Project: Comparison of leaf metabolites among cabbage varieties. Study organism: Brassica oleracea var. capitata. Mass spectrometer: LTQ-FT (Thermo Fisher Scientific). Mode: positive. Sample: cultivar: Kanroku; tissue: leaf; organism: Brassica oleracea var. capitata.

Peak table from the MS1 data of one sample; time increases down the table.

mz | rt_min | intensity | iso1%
610.273 | 30.66 | 2.1e4 | -
224.185 | 30.66 | 2.0e4 | -
609.234 | 30.66 | 8.1e3 | -
493.116 | 30.69 | 2.1e4 | -
223.521 | 30.69 | 9.0e3 | -
726.376 | 30.69 | 8.7e3 | -
726.390 | 30.69 | 6.9e3 | -
726.345 | 30.69 | 6.5e3 | -
1123.717 | 30.72 | 9.7e3 | -
241.074 | 30.77 | 1.1e4 | -
378.039 | 30.80 | 4.8e4 | -
377.032 | 30.80 | 1.7e4 | -
540.938 | 30.80 | 9.5e3 | -
435.155 | 30.83 | 1.5e4 | -
267.236 | 30.83 | 9.6e3 | -
315.093 | 30.83 | 9.5e3 | -
551.351 | 30.88 | 2.6e4 | -
142.097 | 30.88 | 1.1e4 | -
309.997 | 30.94 | 1.7e4 | -
818.396 | 30.94 | 7.9e3 | -
244.190 | 30.97 | 2.5e4 | -
1101.736 | 30.97 | 1.4e4 | -
378.017 | 30.97 | 7.7e3 | -
207.159 | 30.97 | 7.4e3 | -
379.046 | 31.03 | 6.6e3 | -
834.406 | 31.06 | 1.5e4 | -
811.901 | 31.06 | 1.1e4 | -
640.286 | 31.06 | 8.8e3 | -
726.345 | 31.06 | 7.8e3 | -
266.232 | 31.11 | 4.8e4 | -
612.208 | 31.11 | 2.4e4 | -
224.185 | 31.11 | 1.9e4 | -
610.211 | 31.11 | 1.5e4 | -
381.035 | 31.14 | 3.3e4 | -
377.046 | 31.14 | 7.8e3 | -
308.000 | 31.17 | 1.7e4 | -
609.315 | 31.17 | 9.2e3 | -
541.281 | 31.20 | 3.3e4 | -
811.400 | 31.20 | 2.8e4 | -
811.376 | 31.20 | 2.0e4 | -
540.928 | 31.20 | 6.5e3 | -
199.029 | 31.23 | 7.7e3 | -
611.263 | 31.23 | 7.3e3 | -
376.042 | 31.26 | 4.8e4 | -
664.352 | 31.26 | 1.2e4 | -
1123.718 | 31.26 | 1.0e4 | -
249.206 | 31.32 | 2.1e4 | -
810.955 | 31.32 | 7.0e3 | -
1133.740 | 31.35 | 1.2e4 | -
308.000 | 31.39 | 1.6e4 | -
142.097 | 31.39 | 1.1e4 | -
835.533 | 31.39 | 1.0e4 | -
266.232 | 31.42 | 5.0e4 | -
378.039 | 31.48 | 4.9e4 | -
811.877 | 31.48 | 1.2e4 | -
381.035 | 31.51 | 2.9e4 | -
241.074 | 31.51 | 1.6e4 | -
379.029 | 31.54 | 1.0e4 | -
239.211 | 31.54 | 9.7e3 | -
142.097 | 31.54 | 9.5e3 | -
540.928 | 31.54 | 7.8e3 | -
811.401 | 31.57 | 2.7e4 | -
235.186 | 31.57 | 6.3e3 | -
1120.654 | 31.60 | 6.9e3 | -
1141.660 | 31.63 | 1.7e4 | -
726.376 | 31.63 | 8.3e3 | -
324.207 | 31.63 | 7.3e3 | -
834.408 | 31.66 | 9.7e3 | -
381.035 | 31.73 | 3.1e4 | -
199.029 | 31.73 | 8.9e3 | -
224.185 | 31.76 | 1.8e4 | -
249.206 | 31.76 | 1.5e4 | -
267.236 | 31.76 | 7.8e3 | -
1118.645 | 31.82 | 2.1e4 | -
468.237 | 31.85 | 4.2e4 | -
241.074 | 31.85 | 1.1e4 | -
360.150 | 31.85 | 8.7e3 | -
541.281 | 31.88 | 2.4e4 | -
380.039 | 31.91 | 1.4e4 | -
833.517 | 31.91 | 9.4e3 | -
198.185 | 31.91 | 9.0e3 | -
546.278 | 31.91 | 8.9e3 | -
378.017 | 31.94 | 6.2e3 | -
224.185 | 31.97 | 1.6e4 | -
1102.621 | 31.97 | 1.0e4 | -
608.267 | 31.97 | 7.8e3 | -
241.074 | 32.01 | 1.4e4 | -
612.288 | 32.01 | 9.0e3 | -
142.097 | 32.07 | 1.0e4 | -
391.284 | 32.07 | 6.3e3 | -
376.042 | 32.10 | 4.4e4 | -
381.035 | 32.10 | 3.4e4 | -
308.000 | 32.10 | 1.9e4 | -
435.154 | 32.10 | 1.2e4 | -
469.339 | 32.10 | 9.6e3 | -
611.214 | 32.10 | 8.2e3 | -
811.440 | 32.10 | 6.7e3 | -
926.467 | 32.13 | 2.7e4 | -
931.429 | 32.13 | 2.4e4 | -
1147.759 | 32.16 | 9.9e3 | -
